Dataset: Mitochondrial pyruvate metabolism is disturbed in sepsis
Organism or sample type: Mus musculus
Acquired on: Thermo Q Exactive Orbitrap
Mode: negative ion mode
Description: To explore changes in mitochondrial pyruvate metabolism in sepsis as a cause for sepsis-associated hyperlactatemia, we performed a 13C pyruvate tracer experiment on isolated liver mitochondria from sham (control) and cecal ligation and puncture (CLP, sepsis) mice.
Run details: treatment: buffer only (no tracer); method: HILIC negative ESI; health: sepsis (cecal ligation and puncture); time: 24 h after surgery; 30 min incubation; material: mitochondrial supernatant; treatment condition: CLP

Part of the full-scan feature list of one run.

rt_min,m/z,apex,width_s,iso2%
23.36,282.133,3.8e6,16,-
23.36,325.175,7.1e5,20,-
23.37,348.156,3.4e5,24,-
23.38,271.154,9.8e5,23,-
23.38,373.232,3.2e5,30,-
23.40,314.159,1.3e6,55,-
23.40,211.117,7.8e5,13,-
23.40,99.009,7.4e5,4,-
23.41,314.196,2.3e6,40,-
23.41,299.168,3.3e5,36,-
23.42,301.212,1.6e6,22,-
23.42,338.268,3.4e5,18,-
23.43,210.113,6.0e6,17,-
23.43,180.103,2.2e6,17,-
23.43,224.092,1.4e6,16,-
23.43,241.191,9.5e5,36,-
23.44,298.164,1.6e6,61,-
23.46,300.144,1.1e6,52,-
23.46,140.080,4.3e5,20,-
23.46,97.066,3.1e5,34,-
23.47,245.158,6.1e5,21,-
23.49,198.088,8.1e5,13,-
23.50,185.118,8.5e5,32,-
23.52,139.076,5.0e6,19,-
23.52,244.154,4.8e6,22,-
23.52,282.206,1.4e6,34,-
23.52,258.170,1.1e6,37,-
23.52,221.129,3.7e5,21,-
23.53,379.295,1.2e6,17,-
23.53,169.050,4.1e5,85,-
23.54,319.214,3.0e5,18,-
23.54,251.115,8.6e5,18,-
23.54,327.191,5.3e5,43,-
23.54,256.191,3.4e5,45,-
23.55,216.132,5.5e5,16,-
23.55,340.303,3.2e5,27,-
23.56,283.238,8.9e5,31,-
23.59,196.097,2.0e6,38,-
23.59,299.196,3.5e5,45,-
23.60,215.128,4.7e6,17,-
23.60,343.258,2.5e6,32,-
23.60,207.122,4.1e5,20,-
23.60,384.201,3.1e5,27,-
23.61,339.299,1.4e6,28,-
23.62,226.139,4.9e5,10,-
23.65,313.248,3.4e5,36,-
23.66,127.113,1.7e6,17,-
23.66,329.206,5.7e5,24,-
23.66,323.196,3.7e5,46,-
23.67,206.118,3.1e6,21,-
23.67,99.009,8.5e5,9,-
23.67,332.162,4.6e5,20,-
23.67,226.139,4.3e5,17,-
23.67,271.129,3.6e5,16,-
23.67,137.061,3.4e5,54,-
23.67,493.327,3.2e5,10,-
23.67,368.206,3.1e5,22,-
23.69,213.168,1.2e6,22,-
23.69,285.225,3.1e5,26,-
23.71,284.113,4.8e5,18,-
23.72,316.167,8.0e5,18,33
23.72,265.131,3.5e5,17,-
23.73,212.165,9.4e6,24,-
23.73,238.108,1.0e6,25,-
23.74,295.201,8.2e5,29,-
23.74,181.123,4.6e5,39,-
23.75,252.087,6.4e5,15,-
23.76,224.165,1.5e6,35,-
23.76,385.269,4.5e5,33,-
23.76,273.181,3.9e5,24,-
23.76,221.081,3.0e5,16,-
23.76,156.139,2.9e5,15,-
23.77,208.097,8.1e5,17,-
23.78,99.009,9.0e5,15,-
23.78,343.185,7.0e5,17,-
23.78,283.165,3.4e5,48,-
23.79,264.123,1.6e6,17,-
23.79,344.169,4.6e5,75,-
23.80,209.067,4.0e6,133,-
23.80,207.150,3.0e6,28,-
23.80,220.097,2.4e6,13,-
23.80,184.098,2.3e6,18,-
23.80,223.082,1.1e6,127,-
23.80,210.066,4.3e5,63,-
23.80,322.164,3.8e5,29,-
23.81,168.139,1.2e6,27,-
23.81,375.276,5.0e5,26,-
23.81,211.097,3.1e5,51,-
23.82,411.321,1.2e6,18,-
23.82,254.158,4.6e5,14,-
23.82,385.305,2.9e5,34,-
23.84,467.312,4.2e5,12,-
23.84,302.260,3.0e5,12,-
23.85,268.191,2.0e6,30,-
23.86,270.134,6.2e6,20,-
23.86,169.123,1.1e6,15,-
23.86,276.136,4.5e5,14,-
23.86,243.170,3.4e5,44,-
23.87,274.128,1.3e6,32,-
23.87,225.113,6.5e5,29,-
23.87,208.153,3.9e5,30,-
23.87,510.328,3.1e5,11,-
23.88,141.092,1.0e7,27,-
23.88,399.321,4.6e6,30,-
23.88,253.155,3.1e6,28,-
23.88,327.227,4.3e5,21,-
23.88,355.222,4.1e5,25,-
23.89,300.180,9.6e6,18,-
23.89,213.113,7.1e6,13,-
23.89,287.196,9.3e5,22,-
23.89,271.137,9.2e5,14,-
23.90,123.081,1.5e6,15,-
23.90,357.274,3.3e5,57,-
23.91,260.149,5.9e6,14,-
23.91,159.894,2.9e5,52,-
23.92,313.212,2.9e6,21,-
23.92,359.253,4.2e5,47,-
23.93,285.253,7.3e5,20,-
23.94,222.149,3.0e6,25,-
23.94,299.232,6.5e5,25,-
23.95,242.175,8.7e6,19,-
23.96,192.139,1.0e6,31,-
23.96,582.449,6.3e5,11,-
23.96,343.222,3.6e5,31,-
23.96,255.072,3.1e5,68,-
23.96,293.186,3.0e5,13,-
23.97,327.263,1.1e6,22,-
23.97,99.009,9.0e5,6,-
23.97,280.154,6.7e5,64,-
23.97,241.155,5.2e5,67,-
23.97,206.155,3.8e5,28,-
23.98,483.307,1.9e6,11,-
23.99,242.130,9.6e5,7,-
23.99,197.137,7.9e5,17,-
23.99,242.100,3.6e5,10,-
24.00,242.132,2.8e6,6,-
24.00,253.191,6.9e5,18,-
24.00,242.128,5.5e5,12,-
24.00,596.428,4.4e5,16,-
24.01,244.145,3.0e6,16,-
24.01,485.322,1.4e6,14,-
24.01,471.307,9.4e5,17,-
24.01,483.270,5.9e5,14,-
24.01,242.125,3.8e5,6,-
24.01,210.070,3.1e5,45,-
24.01,224.092,2.6e6,15,-
24.01,278.115,5.6e5,19,-
24.01,243.149,3.2e5,13,-
24.02,196.134,6.2e6,19,-
24.02,140.108,1.7e6,19,-
24.02,243.136,1.6e6,15,-
24.02,487.302,4.3e5,18,-
24.02,221.081,3.0e5,10,-
24.03,452.213,3.4e6,17,-
24.03,557.344,9.9e5,15,-
24.03,305.134,8.2e5,17,-
24.03,466.229,3.0e5,11,-
24.04,342.063,5.5e6,17,-
24.04,198.150,2.4e6,18,-
24.04,537.318,1.6e6,13,-
24.04,239.147,5.0e5,24,-
24.04,316.138,3.8e5,67,-
24.04,327.115,3.7e5,14,-
24.04,525.318,3.5e5,26,-
24.04,225.095,3.4e5,14,-
24.04,255.207,3.1e5,7,-
24.04,304.175,3.0e5,16,-
24.05,274.201,2.1e6,18,-
24.05,324.141,1.7e6,15,-
24.05,114.092,1.7e6,22,-
24.05,272.149,1.6e6,21,-
24.05,355.258,1.4e6,17,-
24.05,99.009,8.1e5,8,-
24.05,527.333,6.3e5,19,-
24.05,338.126,4.7e5,17,-
24.05,315.227,3.6e5,24,-
24.05,340.068,3.2e5,14,-
24.06,285.261,7.6e6,15,-
24.06,354.190,1.3e6,17,-
24.06,481.291,5.0e5,30,-
24.06,413.300,4.0e5,28,-
24.06,570.412,3.4e5,9,-
24.07,242.133,3.1e6,14,-
24.07,507.268,8.7e5,11,-
24.07,152.144,5.6e5,16,-
24.07,330.146,3.7e5,13,-
24.07,215.092,3.0e5,10,-
24.07,422.202,3.0e5,14,-
24.08,513.354,1.1e6,12,-
24.08,538.321,4.9e5,11,-
24.08,558.349,3.5e5,13,-
24.08,380.245,3.1e5,11,-
24.08,556.360,3.1e5,6,-
24.08,166.051,3.0e5,17,-
24.08,199.153,2.9e5,11,-
24.08,515.297,2.9e5,10,-
24.09,295.173,2.7e6,16,-
24.09,245.146,5.6e5,13,-
24.09,555.329,4.5e5,49,-
24.09,343.062,4.3e5,15,-
24.10,242.146,2.5e6,15,-
24.10,286.265,6.7e5,14,-
24.10,97.066,5.8e5,17,-
24.10,167.071,3.5e5,28,-
24.11,514.358,3.5e5,10,-
24.12,275.204,3.2e5,18,-
24.14,251.131,5.8e5,14,-
24.14,199.108,4.3e5,11,-
24.14,102.056,2.9e5,54,-
24.15,242.147,1.7e6,14,-
24.15,271.084,1.0e6,128,-
24.15,247.154,4.1e5,16,-
24.15,331.230,3.6e5,14,-
24.15,224.148,3.5e5,9,-
24.16,73.029,4.9e6,3,-
24.17,270.206,1.8e6,14,-
24.17,270.087,1.5e6,133,-
24.17,324.191,7.0e5,15,-
24.18,211.153,1.6e6,13,-
24.18,524.333,3.0e5,7,-
24.19,330.227,1.7e6,16,-
24.19,281.186,1.3e6,16,-
24.19,134.025,3.7e5,62,-
24.19,494.333,3.5e5,14,-
24.19,138.020,3.0e5,63,-
24.20,302.196,2.1e6,74,-
24.20,219.050,3.3e5,63,-
24.20,513.318,3.1e5,38,-
24.21,271.210,3.2e5,7,-
24.22,270.170,3.6e6,37,-
24.22,411.285,3.4e5,22,-
24.22,286.201,3.0e5,23,-
24.22,270.090,1.3e6,135,-
24.22,199.134,1.2e6,19,-
24.22,541.349,1.0e6,37,-
24.22,326.159,9.0e5,56,-
24.22,501.281,3.9e5,37,-
24.23,497.359,1.2e6,12,-
24.23,522.326,5.6e5,15,-
24.23,117.925,3.1e5,43,-
24.24,437.220,1.2e6,4,-
24.24,102.932,3.1e5,19,-
24.25,469.291,1.1e7,10,4
24.25,116.928,1.0e7,25,-
24.25,467.275,4.0e5,11,-
24.25,485.359,3.0e5,21,-
24.26,436.218,7.4e6,15,6
24.26,521.323,1.5e6,15,-
24.26,491.273,1.3e6,11,-
24.26,455.311,1.2e6,22,-
24.26,453.278,5.1e5,6,-
24.26,465.296,4.4e5,15,-
24.26,586.334,3.3e5,11,-
24.27,297.180,1.8e6,17,-
24.27,271.173,5.9e5,30,-
24.28,542.353,4.3e5,37,-
24.28,484.302,4.1e5,18,-
24.29,467.312,1.4e6,16,-
24.29,580.433,5.5e5,16,-
24.29,628.282,5.3e5,21,-
24.29,439.280,3.0e5,22,-
24.30,100.934,1.0e7,164,-
24.30,227.142,3.2e6,9,-
24.30,126.129,2.0e6,16,-
24.30,326.068,1.9e6,14,-
24.30,322.131,1.3e6,25,-
24.30,553.312,5.9e5,14,-
24.30,653.493,5.4e5,13,-
24.30,456.305,5.2e5,12,-
24.30,264.118,4.8e5,20,-
24.30,289.139,4.7e5,23,-
24.30,225.683,4.5e5,8,-
24.30,342.154,4.0e5,29,-
24.30,172.125,3.9e5,5,-
24.30,88.988,3.2e5,9,-
24.30,298.184,3.1e5,15,-
24.31,182.155,2.7e6,17,-
24.31,284.102,7.6e5,21,-
24.31,226.608,3.9e5,10,-
24.31,725.415,3.5e5,13,-
24.31,401.264,3.4e5,27,-
24.31,415.243,3.3e5,17,-
24.31,372.033,3.2e5,10,-
24.32,308.146,4.4e6,24,-
24.32,476.282,2.8e6,15,-
24.32,336.147,3.7e5,10,-
24.33,226.139,5.6e6,7,-
24.33,128.108,4.5e6,10,-
24.33,262.120,1.3e6,20,-
24.33,311.121,9.1e5,17,-
24.33,570.339,4.4e5,23,-
24.33,522.354,3.6e5,9,-
24.33,586.236,2.9e5,9,-
24.34,450.234,5.8e5,18,-
24.34,636.495,3.5e5,13,-
24.35,523.338,1.5e6,36,-
24.35,508.339,9.0e5,21,-
24.35,406.207,5.4e5,22,-
24.35,453.279,5.3e5,12,-
24.35,388.196,4.5e5,22,-
24.35,497.286,4.0e5,18,-
24.35,429.259,3.9e5,22,-
24.35,528.328,3.5e5,20,-
24.36,116.928,9.1e6,117,-
24.36,207.121,3.2e5,23,-
24.37,228.151,6.0e6,17,-
24.37,324.120,8.8e5,19,-
24.37,526.358,8.5e5,31,-
24.37,495.343,6.9e5,23,-
24.37,167.091,3.4e5,18,-
24.38,455.302,3.6e6,15,-
24.38,227.142,3.2e6,7,20
24.38,652.490,1.2e6,16,-
24.38,507.343,9.7e5,28,-
24.38,724.412,8.4e5,13,-
24.38,524.370,4.2e5,25,-
24.38,380.076,4.1e5,18,-
24.39,475.278,1.0e7,15,-
24.39,493.327,7.2e5,18,-
24.39,468.307,4.4e5,14,-
24.39,552.365,3.4e5,11,-
24.39,509.342,3.4e5,19,-
24.40,285.152,3.3e5,22,-
24.41,310.125,4.7e5,29,-
24.41,509.323,5.4e5,29,-
24.41,226.127,3.6e5,17,-
24.41,427.280,3.5e5,16,-
24.41,538.349,3.4e5,21,-
24.43,101.024,9.2e6,38,-
24.43,259.137,1.2e6,15,-
24.43,226.109,7.2e5,5,-
24.43,540.365,4.5e5,26,-
24.43,507.268,4.3e5,9,-
24.44,284.149,1.9e6,35,-
24.44,327.199,3.4e5,53,-
24.45,226.140,3.1e6,8,-
24.45,241.155,3.5e5,49,-
24.46,102.056,3.2e5,30,-
24.47,258.133,9.1e6,15,-
24.47,226.152,2.2e6,3,-
24.47,512.333,1.5e6,14,-
24.47,497.322,6.9e5,24,-
24.48,301.175,5.8e5,21,-
24.48,241.191,4.4e5,34,-
24.48,201.132,4.1e5,18,-
24.49,203.056,3.2e5,64,-
24.49,322.164,2.9e5,12,-
24.50,539.333,1.4e6,27,-
24.50,243.123,4.8e5,17,-
24.51,285.181,1.3e6,32,-
24.51,287.196,3.1e5,24,-
24.52,200.129,3.7e6,18,-
24.52,227.142,1.6e6,6,-
24.52,299.196,5.2e5,29,-
24.52,536.370,3.5e5,10,-
24.54,481.327,5.3e5,14,-
24.56,128.072,6.9e5,20,-
24.56,345.201,3.7e5,19,-
24.56,323.196,3.6e5,23,-
24.57,327.191,6.9e5,26,-
24.57,172.134,3.9e5,126,-
24.57,314.215,3.4e5,13,-
24.58,525.354,2.2e6,31,-
24.58,134.025,3.1e5,66,-
24.59,359.224,4.2e5,16,-
24.60,213.168,7.1e5,28,-
24.60,154.124,3.5e5,26,-
24.60,301.183,3.0e5,44,-
24.61,574.386,9.1e5,14,-
24.61,283.201,4.6e5,71,-
24.61,267.170,4.5e5,48,-
24.61,156.067,2.9e5,48,-
24.62,152.072,3.2e5,110,-
24.62,265.131,3.8e5,18,-
24.62,278.138,3.7e5,40,-
24.63,191.107,4.7e5,22,-
24.64,142.124,5.0e6,18,-
24.64,258.170,2.4e6,28,-
24.64,510.363,4.0e5,20,-
24.64,253.191,3.3e5,31,-
24.64,286.237,3.1e5,41,-
24.66,212.165,5.2e6,30,-
24.66,240.123,3.7e6,25,-
24.66,197.118,1.9e6,29,-
24.68,566.454,2.4e6,19,-
24.68,301.248,7.4e5,22,-
24.68,338.268,6.4e5,31,-
24.68,401.328,4.9e5,28,-
24.69,312.126,1.4e6,13,-
24.69,251.176,5.4e5,21,-
24.69,370.258,5.2e5,25,-
24.69,340.283,3.7e5,17,-
24.69,250.108,3.7e5,74,-
24.69,367.295,3.0e5,15,-
24.71,401.129,2.9e5,6,-
24.72,341.279,3.6e5,20,-
24.73,310.164,3.4e6,37,-
24.73,400.325,3.3e6,30,-
24.73,511.338,3.0e6,34,-
24.73,385.269,7.4e5,22,-
